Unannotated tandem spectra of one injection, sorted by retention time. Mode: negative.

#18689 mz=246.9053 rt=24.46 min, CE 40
246.906(100)  247.171(11)

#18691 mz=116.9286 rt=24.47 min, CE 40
100.926(100)  66.177(6)  60.825(5)  55.612(5)  54.055(5)  56.450(5)

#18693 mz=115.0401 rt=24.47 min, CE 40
97.931(100)  62.920(36)

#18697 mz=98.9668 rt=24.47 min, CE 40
57.034(100)  96.105(50)

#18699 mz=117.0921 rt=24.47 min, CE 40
99.926(100)

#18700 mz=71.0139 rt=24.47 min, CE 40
71.014(100)  62.162(14)  58.605(13)  67.527(12)

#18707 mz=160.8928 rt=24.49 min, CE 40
160.893(100)  60.993(15)  72.970(7)  143.890(6)  116.929(6)  71.014(4)

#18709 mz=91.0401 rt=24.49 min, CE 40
74.991(100)  59.967(8)

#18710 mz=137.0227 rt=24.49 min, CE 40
137.023(100)  93.034(46)  117.017(34)  65.001(30)

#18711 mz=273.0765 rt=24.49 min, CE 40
116.929(100)  61.988(26)  117.929(5)  99.926(3)  236.864(2)  254.874(2)  85.072(2)  133.821(2)

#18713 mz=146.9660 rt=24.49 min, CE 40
61.988(100)  127.837(11)  69.210(10)

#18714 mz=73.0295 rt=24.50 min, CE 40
73.029(100)  55.984(1)

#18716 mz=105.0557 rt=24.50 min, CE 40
59.014(100)  66.053(80)

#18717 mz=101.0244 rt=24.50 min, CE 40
56.996(100)  59.562(82)

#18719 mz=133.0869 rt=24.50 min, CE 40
73.758(100)  65.952(95)

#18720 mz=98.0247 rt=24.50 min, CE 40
98.025(100)  53.019(9)  58.828(7)  56.807(7)  51.739(7)

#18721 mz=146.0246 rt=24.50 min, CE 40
146.025(100)  50.015(16)  53.666(15)  85.731(14)

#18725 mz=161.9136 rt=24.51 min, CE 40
115.921(100)  161.914(17)  61.988(3)

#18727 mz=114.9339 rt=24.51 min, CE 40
114.934(100)  97.931(43)  71.050(11)

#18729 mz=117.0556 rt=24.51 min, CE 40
99.926(100)  75.010(2)

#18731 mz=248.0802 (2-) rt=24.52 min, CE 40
248.080(100)  184.002(71)  61.988(22)  459.748(6)  176.994(5)  223.144(5)  238.036(5)  100.685(5)
85.981(4)  225.926(4)

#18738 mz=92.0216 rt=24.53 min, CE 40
75.990(100)  74.991(21)  92.021(10)  59.967(7)  60.967(5)

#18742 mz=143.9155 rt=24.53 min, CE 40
99.926(100)  54.020(100)  118.091(97)  101.052(80)

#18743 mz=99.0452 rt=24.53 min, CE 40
57.034(100)  99.046(53)

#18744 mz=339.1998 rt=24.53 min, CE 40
339.201(100)  183.012(51)  61.988(9)  100.130(6)  74.985(5)

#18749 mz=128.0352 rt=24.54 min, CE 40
128.035(100)  66.891(47)  107.150(41)  63.529(38)

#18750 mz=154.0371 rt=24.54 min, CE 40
127.026(100)  85.004(65)  154.037(19)  61.988(16)  66.010(7)  102.031(6)  127.077(4)  117.971(4)
88.000(4)

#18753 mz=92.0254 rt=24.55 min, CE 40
75.990(100)  74.991(24)  60.967(7)  65.014(6)  59.967(5)

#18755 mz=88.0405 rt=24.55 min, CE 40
88.040(100)  73.586(56)

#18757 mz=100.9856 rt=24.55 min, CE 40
56.995(100)  94.974(78)

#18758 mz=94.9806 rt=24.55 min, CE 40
77.970(100)  57.029(3)  69.700(3)  50.936(3)

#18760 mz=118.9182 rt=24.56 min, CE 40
118.918(100)  101.924(13)  102.923(10)

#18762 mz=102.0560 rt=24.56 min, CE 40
61.988(100)  102.057(67)  73.030(57)

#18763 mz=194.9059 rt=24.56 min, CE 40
181.002(100)  177.895(76)  135.009(25)  178.903(10)  153.019(10)  125.024(8)  107.013(5)  117.929(5)
116.929(4)  160.892(4)

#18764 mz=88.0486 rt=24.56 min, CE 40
88.049(100)  53.877(34)

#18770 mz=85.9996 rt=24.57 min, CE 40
86.000(100)  66.143(6)

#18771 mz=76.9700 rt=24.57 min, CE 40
76.970(100)  59.967(3)  59.985(1)  61.964(1)

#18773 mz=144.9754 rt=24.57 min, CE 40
90.840(100)  128.766(91)  57.317(88)  65.408(85)  120.291(84)  97.226(82)  53.215(80)  78.523(80)

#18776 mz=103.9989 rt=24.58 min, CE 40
60.009(100)  52.018(69)  57.995(65)  86.137(63)  84.750(62)  96.237(62)  63.870(61)  74.327(57)
57.767(53)

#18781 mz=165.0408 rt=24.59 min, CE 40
149.010(100)  121.030(20)  165.041(18)  74.991(12)  91.022(7)  93.001(4)  150.032(3)  136.053(2)

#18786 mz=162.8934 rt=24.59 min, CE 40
162.894(100)  116.921(13)  56.996(12)  133.066(10)  122.967(9)  145.890(5)  61.988(4)  89.043(3)
147.082(2)  118.992(2)

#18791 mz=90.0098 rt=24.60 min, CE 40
90.010(100)  63.562(1)

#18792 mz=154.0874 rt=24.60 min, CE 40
127.026(100)  154.087(97)  85.004(65)  61.988(10)  66.010(8)  102.031(8)  110.061(5)  66.035(4)
99.076(4)  61.886(4)

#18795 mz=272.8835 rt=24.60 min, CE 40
116.929(100)  272.884(37)  61.988(23)  254.873(5)  236.863(3)  99.926(3)

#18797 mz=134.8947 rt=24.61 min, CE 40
134.895(100)  93.035(12)  90.923(11)  79.034(10)  107.050(10)  101.911(9)

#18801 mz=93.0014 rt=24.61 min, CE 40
65.040(100)  74.991(53)  76.988(50)  93.001(26)  73.011(25)

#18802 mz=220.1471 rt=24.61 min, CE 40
220.147(100)  205.124(28)  148.053(6)  55.036(1)  55.047(1)  55.044(1)  55.039(1)  122.025(1)
115.859(1)  75.087(1)

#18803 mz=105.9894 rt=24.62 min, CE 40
59.996(100)  78.959(59)  87.463(12)

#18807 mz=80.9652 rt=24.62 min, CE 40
80.965(100)  78.959(7)  74.908(4)  69.933(4)

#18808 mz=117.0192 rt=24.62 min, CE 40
99.926(100)

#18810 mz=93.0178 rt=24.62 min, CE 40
65.040(100)  74.991(58)  76.988(38)  73.011(28)

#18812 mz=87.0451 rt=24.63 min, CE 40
87.045(100)  72.075(3)  58.335(3)

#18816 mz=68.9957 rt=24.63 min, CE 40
68.996(100)  63.062(5)

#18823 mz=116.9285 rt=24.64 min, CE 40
100.926(100)  68.574(5)  98.186(5)  104.696(5)  69.541(4)

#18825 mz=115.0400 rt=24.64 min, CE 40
97.931(100)

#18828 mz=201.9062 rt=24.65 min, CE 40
116.929(100)  99.926(6)  51.226(3)  159.685(3)  88.542(3)  64.711(3)

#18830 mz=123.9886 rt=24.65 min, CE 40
90.268(100)  64.094(93)  96.009(88)

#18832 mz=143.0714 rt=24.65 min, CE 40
100.601(100)  83.316(82)  65.686(80)

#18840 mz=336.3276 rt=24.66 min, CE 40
336.328(100)  318.887(21)  284.186(13)  274.882(12)  126.886(11)  273.829(10)  112.104(10)  63.063(10)
74.980(9)

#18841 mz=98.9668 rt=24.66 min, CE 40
68.095(100)  63.485(97)  89.378(95)

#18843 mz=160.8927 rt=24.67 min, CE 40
160.893(100)  60.993(12)  116.928(9)  72.970(6)  143.890(5)  71.014(3)  98.005(2)  98.911(2)
78.994(2)  155.902(2)

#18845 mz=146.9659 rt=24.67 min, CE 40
61.988(100)  103.881(9)  58.566(9)  109.592(9)  64.131(9)

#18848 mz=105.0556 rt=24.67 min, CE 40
59.014(100)  53.739(50)  84.037(42)

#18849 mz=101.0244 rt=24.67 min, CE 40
99.125(100)  56.892(89)

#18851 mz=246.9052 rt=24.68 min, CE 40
246.906(100)  175.079(5)  218.769(4)  101.066(4)  96.869(4)

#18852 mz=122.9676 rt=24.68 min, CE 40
78.959(100)  61.928(49)  81.239(43)  56.138(43)  74.539(42)  105.342(42)  55.102(41)  99.496(40)

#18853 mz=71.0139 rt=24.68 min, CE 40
71.014(100)  69.034(15)  51.606(15)  64.413(15)

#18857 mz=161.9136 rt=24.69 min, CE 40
115.921(100)  161.914(14)  144.891(3)

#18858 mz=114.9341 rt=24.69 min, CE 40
114.934(100)  97.932(26)  60.011(10)  51.987(8)

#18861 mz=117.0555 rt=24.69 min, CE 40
99.926(100)

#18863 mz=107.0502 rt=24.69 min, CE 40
107.050(100)  82.636(8)

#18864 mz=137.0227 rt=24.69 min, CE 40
137.023(100)  65.001(51)  66.893(23)

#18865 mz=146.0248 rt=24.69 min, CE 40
146.025(100)  66.557(17)  84.765(13)

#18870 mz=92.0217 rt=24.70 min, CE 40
75.990(100)  74.991(19)  75.994(16)  60.967(7)  59.967(6)  71.904(5)

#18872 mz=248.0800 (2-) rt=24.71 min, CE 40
248.081(100)  184.002(99)  61.988(34)  184.504(11)  79.958(10)  176.994(9)  82.265(8)  203.557(7)
304.255(7)  62.735(6)

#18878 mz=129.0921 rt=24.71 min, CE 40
129.092(100)  57.452(12)  57.721(11)  88.631(11)  58.666(10)

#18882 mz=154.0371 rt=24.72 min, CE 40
127.026(100)  85.004(57)  154.038(14)  61.988(10)  107.926(7)  102.031(6)  88.000(5)  104.031(4)
97.990(4)  89.077(3)

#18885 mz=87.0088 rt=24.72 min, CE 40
53.634(100)

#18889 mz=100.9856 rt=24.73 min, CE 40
60.965(100)  56.995(98)  86.243(88)

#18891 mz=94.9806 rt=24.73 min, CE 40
77.970(100)  61.580(3)  84.440(3)

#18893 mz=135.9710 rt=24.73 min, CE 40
135.971(100)  109.942(85)

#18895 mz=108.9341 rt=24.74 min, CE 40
90.923(100)  96.758(36)  76.332(35)  56.280(34)  57.183(33)  90.850(33)  57.076(32)  89.212(32)
50.720(31)

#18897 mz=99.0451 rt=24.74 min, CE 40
62.166(100)  84.054(97)  93.490(96)  63.321(95)  60.124(95)

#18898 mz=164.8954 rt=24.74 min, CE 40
149.009(100)  164.896(45)  121.029(22)  74.991(11)  147.893(3)  93.001(3)  91.022(2)  93.035(2)
136.053(2)

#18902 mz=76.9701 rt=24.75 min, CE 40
76.970(100)  59.967(2)  59.985(1)

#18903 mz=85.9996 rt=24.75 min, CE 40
86.000(100)  54.001(5)  78.934(5)  69.974(5)  56.917(5)  78.006(4)  69.091(4)  83.875(4)
77.031(4)  50.007(4)

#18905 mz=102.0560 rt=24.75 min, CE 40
102.056(100)  73.030(81)  61.988(71)

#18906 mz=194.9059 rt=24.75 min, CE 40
181.002(100)  177.895(68)  135.009(29)  153.019(11)  178.904(10)  125.024(6)  107.014(6)  117.929(6)
160.893(5)  123.008(3)

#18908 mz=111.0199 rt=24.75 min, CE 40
111.020(100)  65.998(33)  56.080(26)

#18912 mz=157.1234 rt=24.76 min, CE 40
104.269(100)  67.475(100)  55.764(99)  69.684(86)  63.686(84)  144.980(83)  83.665(82)  76.181(79)
65.554(75)  55.702(72)

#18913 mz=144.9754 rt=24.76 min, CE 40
61.697(100)  89.545(99)  84.709(90)  92.863(87)  61.938(79)  103.340(78)

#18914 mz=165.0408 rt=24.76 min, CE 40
149.009(100)  165.041(20)  121.030(15)  74.991(10)  91.022(5)  93.001(3)  147.892(3)  136.053(2)

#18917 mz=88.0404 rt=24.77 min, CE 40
88.041(100)  58.121(53)  51.985(46)  54.702(44)

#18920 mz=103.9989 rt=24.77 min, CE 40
80.023(100)  60.009(95)  72.891(92)  99.097(90)  51.001(86)  65.955(83)  80.005(81)  65.026(77)

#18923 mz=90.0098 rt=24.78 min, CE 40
90.010(100)  56.516(1)  69.016(1)  70.749(1)

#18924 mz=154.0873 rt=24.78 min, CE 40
154.087(100)  127.026(96)  85.004(64)  61.988(15)  102.031(7)  66.010(6)  88.000(5)  145.048(4)

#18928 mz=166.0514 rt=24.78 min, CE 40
166.054(100)  79.957(58)  80.965(3)

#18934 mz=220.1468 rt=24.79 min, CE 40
220.148(100)  205.124(30)  148.053(8)  205.146(1)  55.044(1)  55.036(1)  204.114(1)  55.039(1)
177.129(1)  203.884(1)

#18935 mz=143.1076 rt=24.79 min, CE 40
99.926(100)  50.957(97)  119.561(95)  139.793(91)  69.424(85)  50.881(80)

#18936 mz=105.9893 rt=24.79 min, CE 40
59.996(100)  78.959(53)  73.116(16)  60.318(16)  92.101(15)

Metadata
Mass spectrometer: Thermo Q Exactive HF-X Orbitrap
Method: negative ion data-dependent MS/MS
Run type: pooled QC
Run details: chromatography: HILIC; SeQuant ZIC- pHILIC (150 x 2.1mm,5um); material: Blood (serum)
Dataset: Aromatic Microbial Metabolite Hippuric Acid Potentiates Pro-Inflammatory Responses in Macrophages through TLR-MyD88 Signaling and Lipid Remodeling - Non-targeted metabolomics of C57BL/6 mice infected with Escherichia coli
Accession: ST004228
